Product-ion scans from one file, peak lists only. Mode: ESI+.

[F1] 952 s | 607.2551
MID, 5-30%:
592.268 595.281
HIGH, >30%:
593.275 594.278

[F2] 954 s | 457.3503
LOW, <5%:
76.019 91.066 139.246 149.690 173.531
HIGH, >30%:
457.350

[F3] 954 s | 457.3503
LOW, <5%:
62.032 78.026 390.478 453.390
HIGH, >30%:
457.350

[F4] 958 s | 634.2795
LOW, <5%:
445.203 502.236 515.208 559.235 591.260
MID, 5-30%:
441.169 474.206 475.213 487.213 501.200 547.247 574.258 602.253 619.256 634.279
HIGH, >30%:
473.198 533.220 575.266

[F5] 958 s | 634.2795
LOW, <5%:
441.168 445.200 487.212 515.208 547.236 591.261
MID, 5-30%:
474.207 475.213 501.196 502.233 559.234 574.258 602.251 619.258 634.278
HIGH, >30%:
473.197 533.219 575.265

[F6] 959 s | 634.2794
LOW, <5%:
445.203 502.235 515.209 559.235 591.260
MID, 5-30%:
441.169 474.206 475.214 487.213 501.200 547.247 574.258 602.253 619.256 634.279
HIGH, >30%:
473.198 533.220 575.266

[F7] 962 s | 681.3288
LOW, <5%:
515.209 529.222 547.241
MID, 5-30%:
487.211 603.262 635.287
HIGH, >30%:
575.265

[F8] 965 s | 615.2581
LOW, <5%:
103.956 592.268 601.420
MID, 5-30%:
144.982 146.980 595.282 599.410 600.416 615.258
HIGH, >30%:
593.276 594.279

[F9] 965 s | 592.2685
LOW, <5%:
124.087 145.985 451.284 452.395
MID, 5-30%:
103.956 105.954 121.966 123.964 139.988 162.076 181.122 299.201 431.352 434.282 435.288 592.268
HIGH, >30%:
144.982 146.980

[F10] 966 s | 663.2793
MID, 5-30%:
341.150 423.218 445.199 446.208 485.231 486.237 497.232 500.255 523.271 545.253 565.281 619.290
HIGH, >30%:
459.215 518.229 519.237 541.221 573.248 587.263

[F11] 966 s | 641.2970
LOW, <5%:
423.218 425.198 439.213 523.268 539.265 540.273 565.282
MID, 5-30%:
424.223 440.221 496.246 497.221 511.269 512.277 538.255 555.297 597.307 598.279
HIGH, >30%:
599.287

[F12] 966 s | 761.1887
HIGH, >30%:
533.254 593.275

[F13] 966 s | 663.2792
MID, 5-30%:
341.149 423.218 446.208 485.232 495.262 497.230 500.255 523.272 541.223 545.253 565.282 589.177 619.290
HIGH, >30%:
459.216 518.229 519.237 573.248 587.263

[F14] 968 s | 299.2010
HIGH, >30%:
299.201

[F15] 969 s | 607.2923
LOW, <5%:
447.218 460.224 461.233 534.259
MID, 5-30%:
535.270
HIGH, >30%:
533.254 607.291

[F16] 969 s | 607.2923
LOW, <5%:
183.192 461.234 462.253 519.239 579.272
MID, 5-30%:
447.217 460.224 534.261 535.271 561.287
HIGH, >30%:
533.255 563.302 607.291

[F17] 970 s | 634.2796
LOW, <5%:
441.169 445.202 502.237 505.226
MID, 5-30%:
474.207 475.214 487.213 501.197 547.240 559.233 574.258 591.259 602.253 619.255 634.280
HIGH, >30%:
473.198 533.220 575.266

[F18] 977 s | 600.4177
LOW, <5%:
124.087 139.988 145.985 234.097 299.201
MID, 5-30%:
103.956 105.954 121.966 123.964 162.076
HIGH, >30%:
144.982 146.980 600.417

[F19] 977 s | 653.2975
LOW, <5%:
650.306
MID, 5-30%:
649.303
HIGH, >30%:
653.297

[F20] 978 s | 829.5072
LOW, <5%:
85.028 247.130 335.258 371.167 505.239 533.270 661.389 811.496
MID, 5-30%:
243.083 465.209 551.280 591.312 701.422 703.401 829.505
HIGH, >30%:
519.292 743.432 783.463

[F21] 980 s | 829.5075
MID, 5-30%:
103.956 105.954 121.966 123.964 162.076 535.271 583.416 584.423 585.427 599.411 600.418 601.422 758.571 824.553 825.557 829.508
HIGH, >30%:
144.982 146.980

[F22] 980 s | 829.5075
LOW, <5%:
97.028 121.101 243.083 520.293 521.299 533.267 541.356 591.316
MID, 5-30%:
505.239 551.284 743.435 811.487 829.504
HIGH, >30%:
425.178 519.293 703.402 783.464

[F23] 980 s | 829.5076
LOW, <5%:
333.200 520.299 533.267 701.418 811.490
MID, 5-30%:
243.085 505.240 521.295 551.283 743.431 783.464 829.504
HIGH, >30%:
425.178 519.292 703.402

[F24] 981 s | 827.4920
HIGH, >30%:
827.492

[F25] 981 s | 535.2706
LOW, <5%:
533.255
HIGH, >30%:
535.270

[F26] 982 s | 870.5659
MID, 5-30%:
103.956 105.954 121.966 123.964 162.076 534.263 536.274 583.415 584.423 585.427 599.410 600.417 676.313 808.558 813.513
HIGH, >30%:
144.982 146.980 535.271

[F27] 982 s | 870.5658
LOW, <5%:
548.266
MID, 5-30%:
460.225 492.251 503.242 505.224 516.250 520.246 532.246 560.239 577.242 593.276 870.567
HIGH, >30%:
459.218 519.238 531.238 533.254 591.260 592.267

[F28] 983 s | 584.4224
LOW, <5%:
124.087 139.988 145.985 234.097 419.295
MID, 5-30%:
103.956 105.954 121.966 123.964 162.076 535.270
HIGH, >30%:
144.982 146.980 584.422

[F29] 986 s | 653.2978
MID, 5-30%:
103.956 105.954 121.966 123.964 162.076 299.201 583.416 584.422 585.427 601.422 602.426 611.468 612.471
HIGH, >30%:
144.982 146.980 599.411 600.417 653.298

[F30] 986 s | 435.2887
HIGH, >30%:
89.059 99.948 107.086 109.065 316.064 377.854 381.771

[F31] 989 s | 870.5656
MID, 5-30%:
460.225 492.251 503.244 505.224 516.252 520.246 532.246 548.278 560.241 577.245 593.275 870.567
HIGH, >30%:
459.218 519.239 531.239 533.254 591.260 592.268

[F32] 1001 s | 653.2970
LOW, <5%:
105.954 123.964 299.201 569.430 583.414 585.426 599.409 600.415 628.194 629.195
MID, 5-30%:
103.955 121.966 146.980 567.419 568.426 584.421
HIGH, >30%:
144.982 653.297

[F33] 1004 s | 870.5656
MID, 5-30%:
460.226 461.234 492.253 503.244 505.225 516.252 520.248 532.248 560.242 577.245 593.275 870.568
HIGH, >30%:
459.218 519.240 531.239 533.255 591.261 592.268

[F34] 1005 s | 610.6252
LOW, <5%:
124.087 139.988 145.985 162.076 211.133 438.380 482.406
MID, 5-30%:
103.956 105.954 121.966 123.964 234.097 565.568 566.571 587.550 610.625
HIGH, >30%:
144.982 146.980

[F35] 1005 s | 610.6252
MID, 5-30%:
281.295 299.306 309.327 327.337
HIGH, >30%:
282.279 310.311

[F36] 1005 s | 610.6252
MID, 5-30%:
281.296 299.306 309.327 327.337
HIGH, >30%:
282.279 310.311

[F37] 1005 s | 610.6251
LOW, <5%:
75.959 571.344
MID, 5-30%:
281.296 299.306 309.327 327.336
HIGH, >30%:
282.279 310.311

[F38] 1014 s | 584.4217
LOW, <5%:
139.988 145.985 234.097 438.379 482.405
MID, 5-30%:
103.955 105.954 121.966 123.964 567.420 568.425 584.422
HIGH, >30%:
144.982 146.980

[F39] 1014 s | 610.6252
LOW, <5%:
124.087 145.985 438.380 482.406 567.574 588.553
MID, 5-30%:
103.956 105.954 121.966 123.964 139.988 234.098 566.571 587.550 610.626
HIGH, >30%:
144.982 146.980 565.568

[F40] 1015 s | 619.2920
LOW, <5%:
81.070 252.726 341.307 360.228 473.234 485.232 488.254 503.242 531.242 532.247 560.278 587.267
MID, 5-30%:
487.250 559.270 591.261
HIGH, >30%:
619.292

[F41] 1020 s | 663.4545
LOW, <5%:
327.078
MID, 5-30%:
383.141 551.329
HIGH, >30%:
439.204 495.266

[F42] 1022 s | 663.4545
LOW, <5%:
327.078
MID, 5-30%:
383.141 551.328
HIGH, >30%:
439.203 495.265

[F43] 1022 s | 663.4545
MID, 5-30%:
383.141 551.329
HIGH, >30%:
439.203 495.266

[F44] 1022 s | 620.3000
LOW, <5%:
473.234 488.256 491.245 577.278 590.254
MID, 5-30%:
460.226 461.234 487.217 533.258 545.256 560.279 588.274 605.276
HIGH, >30%:
459.218 519.241 561.287 620.300

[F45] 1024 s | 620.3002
LOW, <5%:
473.234 488.257 501.229 577.278
MID, 5-30%:
460.226 461.234 487.217 533.259 545.256 560.279 588.274 605.276
HIGH, >30%:
459.218 519.241 561.287 620.300

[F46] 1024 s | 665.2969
MID, 5-30%:
384.144 439.205 476.216 477.233 495.267 518.227 552.327 553.336 605.280 619.290 665.306
HIGH, >30%:
440.208 441.211 496.270 497.273 559.271 577.282 637.301

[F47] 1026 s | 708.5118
LOW, <5%:
383.141
MID, 5-30%:
439.204 607.390
HIGH, >30%:
495.266 551.329

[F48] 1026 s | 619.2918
LOW, <5%:
457.204 471.219 518.228 587.263
MID, 5-30%:
458.207 459.218 531.240 560.275 591.270
HIGH, >30%:
559.270 619.291

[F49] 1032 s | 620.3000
LOW, <5%:
473.234 488.256 501.229
MID, 5-30%:
460.226 461.234 487.217 533.258 545.255 560.279 577.279 588.274 605.276
HIGH, >30%:
459.218 519.241 561.287 620.300

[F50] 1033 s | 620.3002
LOW, <5%:
473.233 488.256 501.230 590.253
MID, 5-30%:
460.226 461.234 487.217 533.259 545.255 560.279 577.278 588.274 605.276
HIGH, >30%:
459.218 519.241 561.287 620.300

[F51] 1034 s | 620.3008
LOW, <5%:
105.954 123.964 141.983 145.986 184.986 438.380 482.406 496.421 526.432 567.420 570.458 617.516
MID, 5-30%:
103.956 121.966 139.988 146.980
HIGH, >30%:
144.982 620.302

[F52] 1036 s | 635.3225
LOW, <5%:
103.956 105.954 121.966 123.964 139.988 141.983 184.986 568.423 583.414 584.421 620.299 623.313
MID, 5-30%:
144.982 146.980 567.420 621.307 622.310
HIGH, >30%:
635.322
